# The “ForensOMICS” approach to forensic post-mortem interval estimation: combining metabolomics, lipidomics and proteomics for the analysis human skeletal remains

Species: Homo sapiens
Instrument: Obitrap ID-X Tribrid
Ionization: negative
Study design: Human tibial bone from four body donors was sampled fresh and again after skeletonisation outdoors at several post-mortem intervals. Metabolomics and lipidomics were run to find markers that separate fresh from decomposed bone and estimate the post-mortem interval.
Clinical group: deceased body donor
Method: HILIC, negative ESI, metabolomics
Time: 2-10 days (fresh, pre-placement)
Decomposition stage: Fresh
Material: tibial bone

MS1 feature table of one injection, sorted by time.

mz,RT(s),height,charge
797.611,255,1.4e5,1
976.715,255,4.6e4,-
641.461,256,2.2e5,1
855.579,256,9.0e4,1
819.558,256,4.1e4,-
1010.678,256,6.8e4,-
505.331,256,6.0e4,-
789.586,257,2.1e5,-
564.342,258,1.8e5,1
861.568,260,6.0e4,-
717.517,260,5.8e4,-
788.572,260,4.8e4,-
950.699,260,4.3e4,-
1019.699,261,2.3e5,1
845.572,261,9.2e4,-
658.451,261,8.0e4,-
623.451,261,4.6e4,-
862.573,262,5.4e4,-
761.555,263,1.2e5,1
507.367,263,7.7e4,-
887.585,263,7.5e4,1
975.711,263,6.8e4,-
517.298,263,5.2e4,-
781.454,264,1.2e5,1
626.470,264,8.7e4,-
882.596,264,7.7e4,-
771.560,264,6.6e4,-
417.285,264,4.2e4,-
657.448,264,1.3e5,-
783.467,267,6.4e4,-
459.325,267,3.9e4,-
973.656,268,6.0e4,1
846.577,268,5.3e4,-
829.615,268,4.2e4,-
953.210,269,4.3e4,1
686.482,269,1.9e5,-
659.463,269,1.0e5,1
719.517,270,4.1e4,-
683.464,272,1.7e5,-
871.588,272,8.2e4,-
649.466,272,5.9e4,-
685.476,272,2.1e5,-
810.487,272,6.1e4,1
687.483,273,8.7e4,-
837.642,273,4.7e4,-
729.550,273,1.6e5,1
772.558,273,8.5e4,-
1153.717,274,5.7e4,1
867.578,274,4.3e4,-
593.404,275,1.5e5,1
745.538,275,7.7e4,-
809.483,277,1.1e5,-
756.569,278,1.5e5,-
619.307,278,5.9e4,1
1000.674,279,4.3e4,-
771.515,279,7.2e4,1
807.469,280,1.5e5,1
677.497,281,2.2e5,1
872.592,281,4.2e4,-
412.121,281,6.5e4,-
869.542,281,4.5e4,1
746.541,282,7.3e4,-
730.328,282,6.9e4,-
636.458,282,5.3e4,1
823.552,282,4.9e4,-
706.520,282,4.4e4,-
824.555,282,4.2e4,-
999.671,282,4.1e4,-
705.516,284,7.6e4,-
893.594,284,4.7e4,-
826.571,284,4.4e4,-
986.680,284,3.9e4,-
777.550,285,3.8e4,-
1027.759,286,5.4e4,1
461.304,286,3.9e4,-
825.569,287,5.2e4,-
757.572,287,5.0e4,-
849.568,287,4.7e4,1
808.599,287,7.4e4,-
787.570,289,1.0e5,1
611.450,289,7.1e4,1
817.617,289,6.2e4,1
871.651,289,4.3e4,-
872.654,290,4.0e4,-
688.498,291,4.6e4,-
666.457,291,4.3e4,-
957.701,291,3.9e4,-
1022.718,293,2.3e5,-
1011.691,293,1.4e5,1
461.362,293,9.6e4,1
772.375,293,9.2e4,-
851.585,293,7.9e4,1
895.610,293,6.4e4,-
737.555,293,1.5e5,-
1038.710,293,9.1e4,-
605.335,293,4.0e4,-
767.594,295,4.1e4,-
417.285,295,3.9e4,-
798.606,295,4.4e4,-
863.584,296,1.1e5,-
